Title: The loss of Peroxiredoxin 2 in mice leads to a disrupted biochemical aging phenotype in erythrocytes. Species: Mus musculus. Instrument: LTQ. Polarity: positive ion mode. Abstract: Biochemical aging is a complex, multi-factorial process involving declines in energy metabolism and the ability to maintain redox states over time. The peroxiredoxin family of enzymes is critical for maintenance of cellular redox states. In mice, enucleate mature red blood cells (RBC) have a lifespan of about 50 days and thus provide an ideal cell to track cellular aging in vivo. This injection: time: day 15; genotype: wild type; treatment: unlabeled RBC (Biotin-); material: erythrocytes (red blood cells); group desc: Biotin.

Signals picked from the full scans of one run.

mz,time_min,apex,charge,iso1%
146.2,0.53,5.8e5,-,-
150.9,0.53,1.5e5,-,-
105.0,0.54,1.0e5,1,13
119.0,0.55,7.0e4,1,16
147.2,0.57,2.0e5,1,11
133.1,0.57,6.7e4,1,15
378.8,0.61,1.0e5,-,-
446.8,0.61,9.0e4,1,8
514.7,0.61,6.1e4,-,-
630.5,0.63,1.4e5,1,16
598.6,0.63,9.6e4,1,17
125.0,0.63,7.7e4,-,-
750.5,0.63,6.7e4,1,33
107.0,0.64,8.3e5,-,-
190.9,0.64,6.4e5,1,4
123.0,0.64,4.5e5,-,-
258.9,0.64,3.5e5,1,4
326.8,0.64,3.4e5,1,8
242.9,0.64,3.0e5,1,5
168.8,0.64,2.8e5,-,-
152.8,0.64,2.3e5,1,6
342.7,0.64,2.2e5,1,9
274.9,0.64,2.1e5,-,-
159.0,0.64,2.1e5,-,-
478.7,0.64,2.1e5,1,9
410.7,0.64,1.9e5,1,13
462.7,0.64,1.7e5,1,12
207.0,0.64,1.6e5,1,13
546.6,0.64,1.6e5,1,11
494.6,0.64,1.6e5,1,14
614.5,0.64,1.4e5,1,14
562.6,0.64,1.3e5,1,15
698.5,0.64,1.2e5,1,16
530.6,0.64,1.1e5,1,12
426.7,0.64,1.1e5,-,-
682.5,0.64,1.0e5,1,19
109.0,0.64,9.1e4,-,-
766.4,0.64,9.0e4,1,32
714.4,0.64,8.6e4,1,23
358.7,0.64,8.6e4,-,-
646.5,0.64,8.4e4,1,21
578.6,0.64,8.1e4,-,-
782.4,0.64,7.5e4,1,27
510.6,0.64,7.3e4,1,16
834.5,0.64,7.2e4,1,34
666.6,0.64,6.5e4,1,24
189.2,0.64,1.8e6,1,18
227.0,0.64,2.5e5,-,-
310.8,0.64,2.5e5,-,-
294.9,0.64,9.1e4,-,-
211.2,0.64,6.7e4,-,-
175.0,0.65,6.0e5,1,5
236.1,0.65,1.4e5,1,15
246.2,0.65,7.3e4,-,-
104.1,0.66,2.4e6,1,7
198.1,0.66,1.3e5,-,-
133.1,0.66,9.8e4,-,-
143.0,0.66,6.5e4,-,-
156.1,0.66,6.2e4,-,-
147.1,0.66,1.3e6,-,-
134.1,0.66,2.7e5,-,-
185.1,0.66,9.6e4,-,-
210.1,0.67,3.2e5,-,-
226.1,0.67,2.2e5,-,-
258.1,0.67,1.2e5,-,-
99.2,0.67,8.4e4,-,-
131.0,0.67,7.4e4,-,-
117.0,0.67,7.1e4,-,-
285.9,0.68,1.3e6,1,7
162.1,0.68,9.2e5,1,9
205.1,0.68,3.7e5,1,11
285.2,0.68,2.3e5,-,-
148.1,0.68,2.3e5,1,16
472.6,0.68,7.7e4,1,11
397.0,0.68,7.6e4,1,18
170.1,0.69,4.4e5,-,-
357.0,0.69,2.8e5,1,17
202.0,0.69,1.8e5,-,-
339.1,0.69,1.5e5,1,16
374.9,0.69,1.3e5,1,8
356.2,0.69,1.2e5,-,-
472.8,0.69,8.3e4,1,10
118.1,0.69,1.4e6,1,8
152.1,0.69,1.5e5,-,-
169.2,0.69,1.1e5,-,-
176.1,0.70,1.5e5,1,10
201.3,0.70,6.6e4,-,-
146.1,0.72,5.8e5,-,-
132.1,0.74,3.4e5,-,-
116.1,0.76,2.5e5,-,-
230.1,0.79,1.1e6,1,11
457.1,0.79,2.2e5,1,31
459.1,0.80,1.6e5,1,25
160.1,0.90,1.1e6,1,8
219.1,0.99,6.2e4,1,11
118.1,1.02,1.2e5,-,-
204.1,1.05,5.2e6,1,10
170.1,1.09,8.4e6,1,9
338.8,1.09,2.7e5,1,20
348.1,1.10,5.8e5,1,13
153.1,1.13,2.6e7,1,6
304.7,1.13,5.7e5,1,11
338.1,1.13,2.7e5,1,17
150.1,1.14,4.3e5,-,-
169.1,1.14,6.7e4,-,-
308.1,1.16,8.7e6,1,12
614.7,1.16,6.0e5,1,23
921.6,1.16,1.3e5,-,-
123.1,1.17,1.4e6,-,-
137.1,1.18,3.8e5,1,8
664.0,1.24,8.8e5,1,23
262.1,1.25,2.1e5,1,14
383.1,1.25,6.1e4,1,23
202.2,1.27,2.0e5,1,14
129.1,1.30,8.7e4,-,-
360.1,1.30,6.4e4,1,20
124.1,1.30,1.1e6,1,5
107.1,1.30,8.0e5,1,5
138.9,1.30,4.3e5,1,7
130.1,1.31,1.3e5,1,16
147.0,1.32,8.9e4,-,-
371.0,1.34,1.1e5,1,20
186.1,1.34,9.2e6,1,10
705.1,1.34,6.5e4,1,53
307.2,1.35,1.2e7,1,12
613.1,1.35,4.8e6,1,31
182.1,1.36,7.3e4,-,-
218.1,1.42,8.0e5,1,12
132.1,1.46,2.0e5,-,-
138.1,1.50,9.2e4,-,-
135.1,1.50,3.1e7,1,8
268.8,1.50,1.0e6,1,13
528.8,1.50,9.9e4,1,16
268.2,1.51,1.1e5,-,-
132.2,1.52,3.7e5,1,16
262.2,1.52,8.0e4,1,18
126.1,1.54,1.4e5,1,14
169.1,1.61,1.1e5,-,-
182.1,1.65,9.4e4,-,-
168.1,1.67,9.4e4,-,-
100.2,1.67,7.3e4,-,-
232.2,1.84,6.8e4,-,-
195.9,1.84,1.1e5,-,-
174.1,1.85,2.1e7,1,9
347.0,1.85,6.1e5,1,22
567.9,1.85,9.2e4,1,25
173.3,1.86,1.4e6,-,-
172.3,1.86,9.6e4,-,-
346.0,1.86,8.2e4,-,-
247.2,1.87,7.0e4,1,15
166.1,1.88,2.4e5,1,18
124.1,1.91,6.5e4,-,-
195.1,1.94,6.8e4,-,-
226.0,1.98,1.3e5,1,13
212.0,1.98,1.2e5,-,-
231.1,1.98,7.2e4,-,-
220.1,2.04,2.0e5,1,15
210.1,2.21,1.7e7,1,12
419.0,2.21,9.8e5,1,27
418.2,2.22,2.1e5,-,-
298.1,2.24,1.2e5,1,22
205.1,2.24,6.3e4,-,-
256.1,2.26,6.6e4,1,23
316.2,2.26,6.1e4,1,15
270.0,2.27,1.7e5,1,13
130.2,2.30,7.2e5,1,11
240.1,2.32,7.1e4,1,19
114.1,2.48,2.9e5,1,11
314.1,2.50,1.5e5,1,17
197.0,2.57,1.5e5,-,-
198.0,2.57,6.1e4,-,-
170.1,2.59,1.0e5,-,-
169.1,2.60,4.0e5,-,-
168.2,2.60,1.0e5,-,-
191.1,2.60,9.7e4,-,-
185.1,2.62,9.4e6,1,10
368.8,2.62,1.9e6,1,19
201.9,2.62,1.9e6,1,11
207.1,2.62,5.5e5,1,12
390.9,2.62,3.9e5,1,20
368.0,2.62,3.8e5,-,-
390.1,2.62,1.3e5,-,-
385.6,2.62,1.2e5,1,19
605.9,2.62,1.0e5,1,39
384.8,2.62,7.7e4,-,-
367.2,2.62,7.7e4,-,-
457.1,2.62,6.7e4,-,-
201.3,2.63,3.5e5,-,-
344.1,2.68,6.6e4,1,18
358.1,2.69,1.5e5,1,19
593.8,2.73,9.9e4,1,40
200.0,2.74,4.0e7,1,11
202.0,2.74,1.2e7,1,12
398.7,2.74,4.4e5,1,24
400.7,2.74,3.1e5,1,26
398.0,2.74,6.9e4,-,-
388.2,2.85,6.9e4,1,18
402.2,2.85,1.2e5,1,19
124.1,2.88,6.2e4,-,-
244.0,2.96,9.2e6,1,13
